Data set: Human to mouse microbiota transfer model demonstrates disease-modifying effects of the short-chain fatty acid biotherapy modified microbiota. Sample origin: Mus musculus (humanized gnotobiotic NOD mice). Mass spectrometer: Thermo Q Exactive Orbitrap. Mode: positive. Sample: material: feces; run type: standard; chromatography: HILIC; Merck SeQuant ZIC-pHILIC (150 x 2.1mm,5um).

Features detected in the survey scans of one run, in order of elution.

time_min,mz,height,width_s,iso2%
6.91,323.0387,1.9e5,10,-
6.91,349.0617,1.7e5,6,-
6.91,682.5195,1.5e5,8,-
6.91,236.0740,1.4e5,11,-
6.91,697.1170,1.2e5,5,-
6.93,148.0396,5.0e5,11,-
6.93,393.0259,4.0e5,14,-
6.93,134.9788,3.1e5,10,-
6.93,303.0358,2.9e5,13,-
6.93,371.0441,2.7e5,13,-
6.93,477.0097,1.7e5,8,-
6.93,244.1911,1.7e5,14,-
6.93,517.0263,1.5e5,9,-
6.93,140.0709,9.9e4,9,-
6.95,121.0317,3.9e5,12,-
6.95,301.0461,3.6e5,15,-
6.95,208.1084,2.4e5,14,-
6.95,176.0057,2.3e5,10,-
6.95,138.0505,1.8e5,5,-
6.95,308.1975,1.8e5,20,-
6.95,239.1502,1.3e5,64,-
6.96,121.0979,3.6e5,11,-
6.96,520.3022,2.0e5,29,-
6.96,207.0769,1.9e5,11,-
6.96,343.3068,1.8e5,11,-
6.96,498.9913,1.8e5,12,-
6.96,340.3154,1.3e5,5,-
6.96,143.0818,1.1e5,9,-
6.98,228.1960,3.4e5,141,-
6.98,229.1817,2.2e5,14,-
6.98,168.0662,1.8e5,37,-
6.98,155.1070,1.5e5,43,-
6.98,150.0553,1.3e5,26,-
6.98,117.0660,1.2e5,13,-
6.99,89.0598,2.9e5,6,-
6.99,144.1387,2.3e5,28,-
6.99,340.1808,2.0e5,7,-
6.99,149.1176,2.0e5,35,-
6.99,302.0526,1.9e5,16,-
6.99,132.1023,1.3e5,9,-
7.01,121.1001,4.7e5,41,-
7.01,372.2500,2.0e5,61,-
7.01,215.0945,1.5e5,27,-
7.01,192.0661,1.4e5,18,-
7.01,183.1022,1.4e5,20,-
7.01,238.1807,9.2e4,9,-
7.01,238.1444,9.0e4,8,-
7.03,171.1022,5.0e5,15,-
7.03,164.0934,3.4e5,14,-
7.03,158.0815,2.3e5,44,-
7.03,310.2011,1.1e5,9,-
7.04,178.1342,6.6e5,109,-
7.04,254.0694,3.4e5,19,-
7.04,97.0397,1.5e5,11,-
7.04,166.1079,1.4e5,11,-
7.04,384.2212,1.3e5,11,-
7.04,698.5439,1.2e5,19,-
7.04,357.2832,1.1e5,7,-
7.04,212.0333,1.1e5,18,-
7.04,326.2167,1.1e5,7,-
7.06,375.1304,6.2e5,18,-
7.06,121.0477,5.7e5,8,-
7.06,138.0768,3.2e5,14,-
7.06,153.0914,2.9e5,20,-
7.06,353.1975,2.8e5,13,-
7.06,325.2129,2.3e5,14,-
7.06,157.0975,1.9e5,16,-
7.06,123.0683,1.4e5,9,-
7.06,171.0923,1.0e5,10,-
7.07,142.1230,2.5e5,16,-
7.07,198.1857,1.7e5,17,-
7.07,124.1124,1.4e5,7,-
7.09,100.1121,2.0e5,10,-
7.09,340.2044,1.6e5,18,-
7.09,345.9888,1.4e5,13,-
7.09,613.4174,1.2e5,15,-
7.09,212.0683,1.1e5,11,-
7.09,174.1128,1.1e5,26,-
7.09,243.1861,9.3e4,10,-
7.09,199.1700,9.2e4,18,-
7.10,313.1761,2.4e5,76,-
7.10,278.2124,2.0e5,22,-
7.10,121.0856,1.8e5,10,-
7.10,138.0504,1.2e5,7,-
7.10,132.9651,1.1e5,19,-
7.12,247.0694,1.8e5,15,-
7.12,212.1168,1.7e5,9,-
7.12,392.2882,1.5e5,12,-
7.12,227.1994,1.3e5,15,-
7.12,464.8838,1.1e5,15,-
7.12,180.1025,1.1e5,14,-
7.14,138.0817,4.9e5,48,-
7.14,262.0068,4.3e5,14,-
7.14,340.2263,2.8e5,57,-
7.14,154.0977,1.6e5,15,-
7.14,367.1015,1.4e5,9,-
7.14,150.0777,1.3e5,10,-
7.14,100.0394,1.2e5,22,-
7.14,174.1494,1.1e5,10,-
7.15,196.0612,2.5e5,12,-
7.15,397.1125,1.9e5,22,-
7.15,100.1115,1.7e5,6,-
7.15,222.0768,1.5e5,16,-
7.15,208.0613,1.5e5,11,-
7.15,268.8934,1.3e5,15,-
7.15,168.1237,1.3e5,11,-
7.15,116.1072,1.2e5,11,-
7.17,238.0958,4.1e5,20,-
7.17,318.2796,2.5e5,35,-
7.17,362.1718,1.1e5,12,-
7.18,176.0380,2.8e5,16,-
7.18,282.1201,2.2e5,16,-
7.18,180.0660,1.6e5,36,-
7.18,236.0735,1.6e5,19,-
7.18,454.3814,1.2e5,14,-
7.20,250.0516,4.3e5,14,-
7.20,366.0676,3.0e5,9,-
7.20,192.9966,2.1e5,15,-
7.20,193.1342,1.5e5,103,-
7.20,270.1553,1.4e5,15,-
7.20,158.0967,1.3e5,14,-
7.20,141.0664,1.2e5,7,-
7.20,218.0427,1.1e5,8,-
7.20,253.1286,1.0e5,13,-
7.20,407.9897,1.0e5,11,-
7.22,128.0538,6.2e5,11,-
7.22,254.9970,3.1e5,11,-
7.22,276.9786,1.8e5,16,-
7.22,360.1199,1.6e5,8,-
7.22,330.9007,1.6e5,10,-
7.22,100.1121,1.6e5,7,-
7.22,213.1785,1.5e5,11,-
7.22,149.0322,1.3e5,5,-
7.22,216.1232,1.0e5,9,-
7.22,226.1806,9.4e4,9,-
7.23,178.0503,5.8e5,17,-
7.23,186.9887,4.1e5,10,-
7.23,235.0808,2.3e5,13,-
7.23,118.9719,1.9e5,13,-
7.23,234.1856,1.6e5,20,-
7.23,181.1075,1.6e5,9,-
7.23,250.1888,1.0e5,10,-
7.25,207.1596,2.8e5,124,-
7.25,114.0553,9.8e4,6,-
7.25,117.1390,9.2e4,9,-
7.26,158.1181,4.4e5,16,-
7.26,381.0401,2.1e5,9,-
7.26,139.0585,1.9e5,16,-
7.26,212.0415,1.8e5,8,-
7.26,144.0658,1.5e5,16,-
7.26,106.9717,1.3e5,8,-
7.26,162.0919,1.2e5,17,-
7.26,302.5655,1.1e5,12,-
7.26,160.0738,1.0e5,10,-
7.28,93.0700,2.8e5,13,-
7.28,189.0665,1.3e5,18,-
7.29,86.0601,1.2e5,6,-
7.31,348.2573,2.3e5,18,-
7.31,155.1182,1.5e5,46,-
7.31,202.0478,1.2e5,8,-
7.31,113.0598,1.2e5,13,-
7.31,288.0931,1.2e5,8,-
7.33,610.8651,1.3e5,6,-
7.34,340.1914,1.6e5,13,-
7.34,227.1391,1.4e5,13,-
7.34,382.9434,1.3e5,17,-
7.36,213.1234,1.3e5,11,-
7.36,373.2585,1.2e5,24,-
7.37,148.0971,4.7e5,26,-
7.37,358.9186,2.1e5,31,-
7.37,223.0718,2.0e5,16,-
7.37,134.0603,1.7e5,15,-
7.37,163.1333,1.3e5,57,-
7.37,362.0232,1.3e5,22,-
7.37,616.4277,1.1e5,7,-
7.39,300.2046,6.2e5,206,-
7.39,107.9670,1.3e5,46,-
7.39,356.8568,1.2e5,64,-
7.39,613.4175,9.2e4,9,-
7.41,129.9573,1.3e5,48,-
7.42,248.0774,3.4e5,22,-
7.42,262.1442,1.7e5,20,-
7.42,231.1343,1.1e5,6,-
7.42,86.0601,1.1e5,7,-
7.42,138.1361,1.0e5,10,-
7.44,130.0866,4.2e5,14,-
7.44,244.0673,3.7e5,27,-
7.44,102.0915,3.3e5,58,-
7.44,431.2910,1.5e5,10,-
7.44,187.0959,1.3e5,11,-
7.44,314.1797,9.8e4,8,-
7.45,188.0906,6.1e5,25,-
7.45,159.0144,4.2e5,12,-
7.45,241.1551,4.0e5,162,-
7.45,121.0321,1.9e5,11,-
7.45,210.0800,1.6e5,17,-
7.45,294.2066,1.3e5,9,-
7.45,277.7313,1.2e5,8,-
7.45,167.0820,9.2e4,30,-
7.47,117.0661,6.8e5,6,-
